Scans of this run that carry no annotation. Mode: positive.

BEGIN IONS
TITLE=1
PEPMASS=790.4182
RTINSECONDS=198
70.0220 5
120.0452 12
127.0524 5
136.0424 15
155.0543 19
217.0947 5
229.1334 61
233.1089 22
244.1122 6
245.1109 10
261.1053 25
270.1257 6
286.1587 22
383.2190 100
384.2229 32
390.1667 6
408.1810 6
506.2491 5
530.2953 18
531.2996 7
622.0300 5
790.4134 63
END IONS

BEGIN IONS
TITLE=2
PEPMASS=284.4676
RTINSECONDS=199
70.0205 27
98.9385 7
110.0352 100
111.0378 13
115.0504 18
138.0337 7
152.0395 7
156.0472 60
162.0743 13
166.0317 8
169.0711 20
191.1023 10
194.0695 10
207.0995 18
211.0955 41
212.0990 8
217.0874 9
228.1208 9
231.1034 9
235.0992 29
249.1230 13
253.1119 10
END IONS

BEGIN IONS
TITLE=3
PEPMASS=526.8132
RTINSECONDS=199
70.0213 16
86.0555 10
127.0547 4
129.0675 5
130.9681 4
155.0510 9
169.1051 7
171.0858 4
183.1237 4
197.0756 4
229.1333 100
230.1374 15
313.6773 16
339.2227 5
342.6950 4
353.2250 4
376.2052 7
393.2141 7
398.7359 5
410.2444 6
441.7580 8
523.3348 6
END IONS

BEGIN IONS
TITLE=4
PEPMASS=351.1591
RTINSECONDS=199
91.0149 4
98.9359 8
116.9518 4
118.0307 5
120.0473 5
129.0369 3
130.0326 100
131.0364 8
132.0482 17
143.0408 6
144.0498 53
145.0551 5
146.0283 5
156.0514 24
157.0547 6
158.0671 12
174.0640 14
176.0796 47
186.0665 39
188.0446 4
220.0777 7
222.0954 6
END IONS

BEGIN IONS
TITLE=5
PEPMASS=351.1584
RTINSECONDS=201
70.0201 5
91.0146 6
98.9361 5
103.0166 5
110.0342 9
117.0228 5
120.0446 5
130.0319 100
131.0356 7
132.0485 13
144.0502 67
146.0289 7
156.0520 21
158.0667 10
174.0643 15
175.0693 4
176.0805 45
186.0660 46
187.0684 4
188.0459 8
220.0766 5
222.0913 6
END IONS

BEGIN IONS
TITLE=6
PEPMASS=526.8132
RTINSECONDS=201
70.0211 24
86.0559 8
110.0344 17
120.0482 7
129.0681 9
130.0319 6
136.0432 6
136.9434 7
148.9860 5
155.0503 6
169.1022 6
194.9771 7
195.0647 11
217.1110 6
229.1334 100
230.1333 10
398.7363 9
404.7156 5
410.2373 5
423.1966 5
523.3250 6
525.2750 6
END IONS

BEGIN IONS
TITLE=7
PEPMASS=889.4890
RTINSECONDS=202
155.0526 6
217.1109 9
229.1341 32
230.1353 4
235.1234 4
245.1090 13
263.1214 10
286.1606 11
360.1807 8
383.2197 100
384.2219 22
385.2251 3
399.1920 4
530.2935 5
627.3503 30
628.3514 13
889.4887 17
END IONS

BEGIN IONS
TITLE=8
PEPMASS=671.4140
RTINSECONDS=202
70.0208 4
120.0461 7
126.0219 5
167.0906 3
171.1221 5
195.0879 6
199.1201 5
217.1117 14
245.1089 16
279.1537 11
342.1691 7
360.1813 8
376.2131 24
377.2157 6
473.2704 100
474.2733 31
475.2749 5
END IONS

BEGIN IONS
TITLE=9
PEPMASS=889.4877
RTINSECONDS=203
155.0521 6
217.1124 10
229.1342 32
230.1366 3
235.1246 4
245.1087 13
263.1214 8
286.1606 12
287.1640 3
360.1805 7
365.2085 3
383.2189 100
384.2227 22
399.1948 5
530.2942 5
627.3488 33
628.3543 14
790.4162 3
889.4858 16
END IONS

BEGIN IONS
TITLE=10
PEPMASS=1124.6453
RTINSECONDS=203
342.1729 16
343.1736 6
344.1708 11
454.2320 8
455.2110 6
455.2571 21
456.2616 8
472.2401 7
583.3235 46
584.3311 13
653.4127 7
654.4084 5
781.4660 50
782.4680 16
783.4734 8
908.4869 6
909.4806 5
926.5009 100
927.5106 54
928.5109 16
929.5195 5
1124.6458 50
END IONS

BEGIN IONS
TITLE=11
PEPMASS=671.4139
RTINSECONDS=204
70.0212 4
120.0459 10
126.0208 4
171.1225 6
195.0880 5
199.1194 3
217.1115 15
245.1089 15
246.1120 3
279.1539 15
280.1595 3
342.1682 5
360.1805 10
376.2123 24
377.2159 9
473.2702 100
474.2727 31
475.2760 5
END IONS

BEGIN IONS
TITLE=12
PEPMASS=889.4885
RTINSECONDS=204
155.0529 4
217.1120 11
229.1343 32
230.1346 5
245.1092 11
263.1210 9
286.1606 14
360.1817 9
383.2195 100
384.2229 24
399.1930 7
530.2972 6
627.3504 28
628.3517 14
629.3557 3
790.4181 3
889.4834 15
END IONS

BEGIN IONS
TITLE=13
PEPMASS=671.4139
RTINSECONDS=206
70.0211 5
120.0467 13
126.0216 6
195.0877 8
199.1192 4
217.1118 13
245.1082 15
246.1147 3
279.1546 12
280.1576 4
342.1690 6
360.1794 11
376.2130 25
377.2166 8
473.2701 100
474.2720 33
475.2743 5
541.2740 3
END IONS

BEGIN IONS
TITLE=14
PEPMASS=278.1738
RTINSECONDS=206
91.0138 36
98.9371 100
105.0327 22
116.9500 66
117.0349 46
129.0378 11
134.9642 31
152.9802 10
155.0541 12
176.9613 44
178.0511 14
179.0618 14
190.0530 9
191.0612 57
194.9746 33
203.0604 19
204.0665 16
205.0788 34
212.9875 14
218.0868 34
233.1112 34
278.1738 8
END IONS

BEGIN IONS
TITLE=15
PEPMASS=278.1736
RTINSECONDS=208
91.0140 22
98.9375 100
105.0329 18
110.0336 8
116.9516 37
117.0341 25
120.0461 13
129.0351 11
134.9634 15
155.0554 17
176.9628 36
178.0516 17
179.0602 13
191.0606 40
192.0681 10
194.9739 39
203.0602 12
204.0693 9
205.0774 13
212.9881 14
218.0856 27
233.1116 28
END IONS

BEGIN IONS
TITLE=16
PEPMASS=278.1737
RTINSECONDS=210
91.0144 21
98.9373 100
105.0337 24
110.0360 7
116.9504 48
117.0351 30
129.0368 11
134.9658 26
155.0561 17
176.9625 33
178.0487 8
179.0592 11
191.0604 48
192.0670 14
194.9753 49
203.0605 18
204.0696 23
205.0773 22
212.9881 17
217.0745 9
218.0882 26
233.1136 32
END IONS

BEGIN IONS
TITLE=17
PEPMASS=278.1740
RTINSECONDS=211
91.0146 18
98.9371 100
105.0325 24
115.0193 6
116.9513 36
117.0349 30
129.0354 14
134.9643 12
176.9626 32
178.0502 13
179.0581 20
191.0604 26
192.0676 8
194.9763 28
203.0610 11
204.0685 11
205.0784 23
211.1244 6
212.9888 11
218.0845 21
233.1105 32
278.1748 13
END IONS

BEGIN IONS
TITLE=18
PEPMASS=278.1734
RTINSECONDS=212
91.0143 33
98.9368 100
105.0328 19
116.9506 46
117.0343 24
129.0364 11
134.9642 13
155.0545 11
176.9625 26
178.0508 12
179.0576 16
180.0609 7
191.0605 35
192.0663 14
193.0821 8
194.9747 51
203.0622 12
204.0701 13
205.0767 23
218.0881 33
233.1130 32
278.1754 13
END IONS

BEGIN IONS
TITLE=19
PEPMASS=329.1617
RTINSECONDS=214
121.0309 13
123.0094 35
129.0369 17
131.0524 18
137.0278 44
143.0545 15
145.0690 13
147.0139 35
147.0497 12
157.0721 15
161.0314 16
213.0691 18
221.0725 13
223.0907 12
235.0900 25
237.1076 15
249.1080 16
251.0873 16
267.1185 12
275.1247 14
293.1380 30
329.1615 100
END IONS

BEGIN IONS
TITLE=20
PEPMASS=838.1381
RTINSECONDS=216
148.0310 7
226.0966 10
245.0937 100
246.0979 14
340.1475 14
342.1689 13
453.2390 12
454.2396 9
455.2559 17
456.2590 7
537.3064 7
545.7953 9
583.3201 36
584.3289 12
635.3554 8
636.3364 6
638.3517 9
644.0159 7
653.3660 20
654.3709 6
827.4341 15
828.4438 7
END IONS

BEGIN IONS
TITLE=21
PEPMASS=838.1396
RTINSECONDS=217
70.0210 12
86.0555 6
120.0459 8
226.0972 12
245.0935 100
246.0968 11
340.1510 12
342.1662 9
343.1711 5
355.1491 8
357.1699 5
453.2372 17
455.2574 9
545.7936 5
583.3200 28
584.3167 14
594.3160 5
635.3483 6
653.3638 16
654.3629 9
827.4400 13
828.4352 5
END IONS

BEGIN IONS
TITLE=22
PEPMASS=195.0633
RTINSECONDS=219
69.0003 3
83.0189 8
109.0033 5
110.0353 27
123.0082 21
138.0343 100
139.0384 6
154.0443 3
195.0630 23
END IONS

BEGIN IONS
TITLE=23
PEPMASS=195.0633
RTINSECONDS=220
70.0208 3
83.0191 7
109.0028 6
110.0350 27
123.0089 19
138.0346 100
139.0365 5
154.0434 3
195.0626 22
END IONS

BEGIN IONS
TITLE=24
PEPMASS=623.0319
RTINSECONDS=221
125.9581 4
269.9202 6
287.9311 5
289.9272 9
290.9122 4
291.9228 5
331.9420 12
333.9372 5
349.9535 4
351.9486 9
393.9619 27
413.9696 16
415.9642 12
455.9807 21
457.9766 7
475.9888 23
477.9846 37
478.9834 5
540.0033 100
541.0067 9
558.0140 35
623.0320 97
END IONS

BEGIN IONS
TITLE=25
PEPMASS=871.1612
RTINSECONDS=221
173.1019 10
199.0826 14
226.0958 9
227.0821 24
245.0946 8
340.1493 18
342.1714 13
344.1721 100
345.1754 17
425.2459 8
453.2399 21
455.2589 14
456.2664 8
472.2848 10
486.2674 8
583.3231 37
584.3289 14
635.3483 10
636.3439 9
638.3468 9
653.3617 41
654.3640 11
END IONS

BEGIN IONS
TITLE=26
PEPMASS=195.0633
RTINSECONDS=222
83.0187 8
98.0215 4
109.0033 6
110.0349 30
123.0086 19
138.0345 100
139.0380 6
154.0426 4
195.0628 26
END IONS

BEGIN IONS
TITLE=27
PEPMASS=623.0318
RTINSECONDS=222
125.9575 4
269.9189 4
287.9305 4
289.9282 7
290.9117 4
291.9221 4
331.9412 12
351.9489 10
353.9450 4
373.9550 5
393.9627 22
395.9579 4
413.9687 14
415.9659 14
455.9816 20
457.9775 6
475.9895 23
477.9845 36
540.0033 100
541.0060 9
558.0145 32
623.0315 97
END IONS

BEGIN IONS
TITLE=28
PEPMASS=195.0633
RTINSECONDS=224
83.0187 11
109.0035 5
110.0353 26
123.0088 18
138.0344 100
139.0372 6
150.9392 3
154.0432 5
195.0629 25
END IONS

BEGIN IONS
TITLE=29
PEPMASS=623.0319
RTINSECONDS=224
125.9580 4
269.9211 5
287.9326 5
289.9278 8
290.9118 4
291.9232 4
331.9403 13
351.9488 9
353.9431 5
373.9555 5
393.9617 21
413.9688 14
415.9646 14
455.9818 20
457.9799 7
475.9892 22
477.9849 34
478.9858 4
540.0032 100
541.0070 10
558.0151 33
623.0311 98
END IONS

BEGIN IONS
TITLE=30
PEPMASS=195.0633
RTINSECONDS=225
83.0189 8
98.0214 3
109.0035 5
110.0351 27
123.0080 18
138.0346 100
139.0377 6
195.0630 27
END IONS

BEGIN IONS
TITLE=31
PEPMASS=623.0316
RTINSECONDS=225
125.9578 5
269.9195 5
287.9326 5
289.9283 8
290.9125 6
291.9239 4
329.9446 4
331.9414 13
351.9482 10
353.9439 5
393.9613 25
395.9581 5
413.9691 15
415.9650 13
455.9824 24
457.9770 6
475.9886 24
477.9842 36
540.0031 100
541.0049 10
558.0138 32
623.0317 97
END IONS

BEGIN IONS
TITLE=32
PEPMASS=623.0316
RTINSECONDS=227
269.9210 6
287.9315 5
289.9272 8
290.9102 5
291.9216 5
331.9412 13
333.9391 4
351.9489 11
353.9442 5
373.9554 5
393.9612 25
411.9747 4
413.9691 16
415.9647 14
455.9811 22
457.9764 9
475.9883 26
477.9835 39
540.0032 100
541.0056 10
558.0150 33
623.0316 96
END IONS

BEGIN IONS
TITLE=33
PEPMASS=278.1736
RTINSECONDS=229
91.0143 48
98.9371 33
105.0327 69
115.0193 20
116.9506 23
117.0346 80
129.0374 30
141.0374 15
155.0571 42
178.0519 36
179.0585 47
191.0604 100
192.0661 22
193.0743 14
194.9764 13
203.0622 49
204.0692 37
205.0779 55
217.0782 15
218.0869 83
233.1109 63
278.1736 29
END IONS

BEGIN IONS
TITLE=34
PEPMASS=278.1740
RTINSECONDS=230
84.0391 12
91.0145 55
98.9372 36
105.0326 76
115.0187 12
116.9510 15
117.0348 79
129.0369 28
155.0562 54
178.0518 48
179.0590 45
191.0605 100
192.0673 31
193.0744 17
203.0613 47
204.0693 44
205.0777 69
217.0780 15
218.0868 67
219.0898 14
233.1114 69
278.1730 32
END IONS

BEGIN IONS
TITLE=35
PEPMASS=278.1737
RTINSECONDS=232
91.0143 73
98.9373 57
105.0324 74
115.0177 13
116.9509 24
117.0344 73
129.0373 30
155.0566 45
178.0516 43
179.0586 44
191.0600 100
192.0650 22
193.0763 21
203.0617 49
204.0687 39
205.0782 69
217.0785 16
218.0870 73
219.0918 13
233.1116 80
234.1162 14
278.1733 33
END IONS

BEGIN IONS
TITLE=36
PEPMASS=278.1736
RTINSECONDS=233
91.0142 67
98.9365 93
105.0327 69
115.0189 22
116.9511 34
117.0352 73
129.0364 21
134.9636 24
155.0557 34
176.9619 28
178.0507 41
179.0605 35
191.0601 100
192.0674 25
194.9740 38
203.0621 48
204.0698 44
205.0781 64
217.0784 19
218.0866 85
233.1121 89
278.1712 27
END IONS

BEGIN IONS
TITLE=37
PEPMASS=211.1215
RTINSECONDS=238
70.0211 33
81.0028 7
82.0110 17
83.0166 5
86.0546 9
98.0218 16
109.0401 5
110.0340 7
114.0564 9
125.0738 100
126.0768 15
127.0534 5
134.0259 4
138.0956 29
153.0373 6
154.0443 36
155.0502 6
166.0945 4
167.0915 12
183.1243 10
209.1403 6
211.1221 19
END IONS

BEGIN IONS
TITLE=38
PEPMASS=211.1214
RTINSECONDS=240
70.0209 35
72.0006 5
82.0109 19
83.0182 6
86.0547 13
98.0216 43
114.0556 13
124.0283 8
125.0736 100
126.0744 7
127.0526 9
138.0968 46
149.0772 11
153.0349 6
154.0441 38
155.1254 10
166.0922 5
167.0936 8
167.1270 5
183.1231 14
194.0935 8
211.1222 28
END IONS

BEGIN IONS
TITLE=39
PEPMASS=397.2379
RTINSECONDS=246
70.0210 5
98.9378 11
130.9687 9
131.9424 5
148.9808 9
195.0641 5
214.9382 5
216.9238 5
233.1544 6
250.1753 6
252.9483 4
265.1500 35
266.1526 9
292.9719 7
397.2395 100
END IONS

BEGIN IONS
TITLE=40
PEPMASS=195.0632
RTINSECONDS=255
83.0186 9
98.0220 4
109.0039 6
110.0351 31
123.0089 20
138.0344 100
139.0374 6
195.0632 22
END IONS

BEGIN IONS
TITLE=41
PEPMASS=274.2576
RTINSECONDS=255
88.0364 8
91.0138 6
98.9376 11
102.0536 6
105.0297 5
106.0486 10
116.9531 8
117.0359 7
134.9653 5
138.0341 7
178.0488 4
191.0635 5
195.0641 20
196.0607 5
197.1066 8
205.0768 7
230.2298 7
256.2433 27
274.2570 100
END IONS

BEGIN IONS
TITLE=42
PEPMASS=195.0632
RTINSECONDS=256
69.0003 3
83.0188 7
98.0221 4
109.0030 4
110.0349 26
123.0089 18
138.0344 100
139.0376 7
195.0631 18
END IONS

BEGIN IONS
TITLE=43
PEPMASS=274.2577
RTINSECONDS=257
88.0355 9
98.9372 21
105.0324 5
116.9507 5
117.0343 6
129.0402 5
134.9647 6
138.0345 6
155.0553 6
178.0502 5
191.0596 9
194.9754 8
195.0646 9
197.1033 5
204.0738 6
218.0904 10
230.2295 9
233.1131 5
256.2426 22
274.2563 100
END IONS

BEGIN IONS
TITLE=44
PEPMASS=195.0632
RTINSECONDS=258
83.0190 6
109.0033 5
110.0353 31
123.0091 20
138.0345 100
139.0374 7
195.0631 26
END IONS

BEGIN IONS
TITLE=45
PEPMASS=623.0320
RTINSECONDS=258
269.9203 5
287.9322 4
289.9280 7
290.9131 4
291.9247 4
331.9408 12
333.9355 4
351.9492 8
353.9452 5
373.9532 5
393.9616 24
395.9588 5
413.9676 15
415.9644 14
455.9816 19
457.9769 6
475.9883 21
477.9841 36
540.0039 100
541.0040 10
558.0133 33
623.0313 93
END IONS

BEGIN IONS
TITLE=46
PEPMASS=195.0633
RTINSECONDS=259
83.0187 7
109.0031 5
110.0354 27
123.0086 19
138.0344 100
139.0372 5
195.0627 23
END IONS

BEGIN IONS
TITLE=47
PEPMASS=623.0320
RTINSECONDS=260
269.9193 6
287.9319 4
289.9272 8
290.9112 4
291.9239 5
329.9459 5
331.9410 12
351.9496 9
353.9444 5
373.9540 4
393.9620 26
413.9684 14
415.9654 14
455.9810 22
457.9761 7
475.9883 25
477.9843 39
478.9803 4
540.0033 100
541.0056 10
558.0142 33
623.0314 94
END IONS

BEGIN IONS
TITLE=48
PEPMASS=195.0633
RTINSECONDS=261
83.0188 12
109.0036 6
110.0354 34
123.0088 19
138.0345 100
139.0369 7
195.0629 25
END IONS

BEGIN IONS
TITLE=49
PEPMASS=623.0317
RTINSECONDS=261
287.9318 6
289.9274 9
290.9117 5
311.9337 4
329.9456 6
331.9422 14
351.9497 10
353.9428 5
373.9557 5
393.9613 25
395.9577 5
413.9691 17
415.9638 14
455.9809 20
457.9765 7
475.9887 24
477.9848 38
478.9856 4
540.0035 100
541.0056 11
558.0150 34
623.0311 89
END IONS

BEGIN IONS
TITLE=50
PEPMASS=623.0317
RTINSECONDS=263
269.9204 5
287.9313 5
289.9274 8
290.9118 5
291.9247 5
329.9444 5
331.9421 16
351.9495 10
353.9436 5
373.9533 6
393.9615 26
395.9576 5
413.9680 19
415.9631 15
455.9812 23
457.9772 7
475.9882 24
477.9843 41
540.0028 100
541.0066 11
558.0139 35
623.0316 88
END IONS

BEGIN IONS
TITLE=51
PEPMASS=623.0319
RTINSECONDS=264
125.9583 5
269.9196 5
287.9316 5
289.9272 9
290.9125 5
291.9221 5
331.9404 14
333.9384 5
351.9480 11
353.9450 6
373.9549 6
393.9617 26
413.9684 18
415.9644 14
455.9821 23
457.9782 8
475.9883 26
477.9837 41
540.0031 100
541.0067 9
558.0149 34
623.0317 93
END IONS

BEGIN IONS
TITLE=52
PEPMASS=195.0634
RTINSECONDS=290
83.0189 7
109.0029 6
110.0349 27
123.0087 18
138.0342 100
139.0363 6
154.0436 4
195.0632 24
END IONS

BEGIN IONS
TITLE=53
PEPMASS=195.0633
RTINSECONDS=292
83.0188 10
98.0224 3
109.0028 4
110.0348 28
123.0088 21
138.0343 100
139.0372 6
154.0434 3
195.0629 26
END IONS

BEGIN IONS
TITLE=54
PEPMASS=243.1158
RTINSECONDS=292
98.9367 100
99.9395 5
102.9301 7
116.9507 29
120.0445 11
124.0513 10
134.9649 29
152.9761 10
154.0434 6
157.9815 5
197.0847 4
243.1185 11
END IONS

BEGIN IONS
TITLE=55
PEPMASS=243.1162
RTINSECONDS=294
98.0213 10
98.9371 100
99.9415 5
102.9297 6
116.9505 44
120.0456 15
134.9636 25
152.9772 19
154.0432 12
243.1162 6
END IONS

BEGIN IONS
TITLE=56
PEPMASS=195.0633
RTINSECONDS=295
83.0189 12
98.0216 4
109.0035 6
110.0353 31
123.0086 22
138.0343 100
139.0376 6
154.0439 3
195.0631 27
END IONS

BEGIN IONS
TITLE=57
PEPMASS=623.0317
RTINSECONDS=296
287.9312 6
289.9272 7
290.9115 5
329.9477 5
331.9407 13
333.9366 5
351.9491 11
353.9444 5
373.9521 4
393.9618 25
395.9579 6
413.9688 16
415.9658 15
455.9807 19
457.9784 8
475.9891 25
477.9839 40
478.9841 4
540.0035 100
541.0050 10
558.0139 30
623.0316 94
END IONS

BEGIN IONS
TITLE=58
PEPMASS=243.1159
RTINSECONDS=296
98.0230 6
98.9371 100
99.9387 5
116.9511 45
120.0452 16
124.0545 7
134.9643 17
148.0500 4
152.9780 5
154.0444 23
END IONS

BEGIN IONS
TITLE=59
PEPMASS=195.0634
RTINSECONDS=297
83.0190 6
109.0043 4
110.0351 27
123.0083 17
138.0342 100
139.0366 6
195.0626 24
END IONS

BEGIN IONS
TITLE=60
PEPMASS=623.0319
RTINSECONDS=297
125.9578 4
245.9163 5
269.9185 5
289.9287 6
290.9104 4
329.9421 4
331.9406 13
351.9482 10
353.9438 5
393.9612 24
395.9581 5
413.9694 14
415.9651 14
455.9810 19
457.9779 6
475.9892 23
477.9845 40
478.9762 4
540.0032 100
541.0055 10
558.0137 32
623.0317 89
END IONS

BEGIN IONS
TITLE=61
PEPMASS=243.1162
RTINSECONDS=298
98.0210 11
98.9370 100
102.9312 5
116.9510 43
120.0451 11
120.9443 4
134.9647 22
152.9775 4
154.0429 15
172.0878 4
END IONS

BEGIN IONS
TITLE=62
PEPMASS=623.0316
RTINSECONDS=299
287.9348 4
289.9280 9
290.9132 5
291.9236 5
329.9446 4
331.9409 16
351.9482 10
353.9434 5
373.9560 4
393.9619 27
395.9579 5
413.9685 16
415.9638 14
455.9813 23
457.9784 7
475.9875 21
477.9839 41
478.9800 4
540.0032 100
541.0040 11
558.0154 33
623.0315 83
END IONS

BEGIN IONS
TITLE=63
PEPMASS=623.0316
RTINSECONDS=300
269.9202 6
287.9324 5
289.9273 7
329.9460 6
331.9410 14
333.9372 5
349.9516 5
351.9487 9
353.9438 5
373.9553 5
393.9616 24
395.9592 5
413.9690 15
415.9644 14
455.9822 23
457.9789 8
475.9881 29
477.9843 37
540.0036 100
541.0050 12
558.0143 34
623.0309 90
END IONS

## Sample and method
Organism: Paenibacillus
Acquired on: impact HD
Treatment: coffee extract
Medium: BHI
Time: 96 h
Material: bacterial culture extract
Study: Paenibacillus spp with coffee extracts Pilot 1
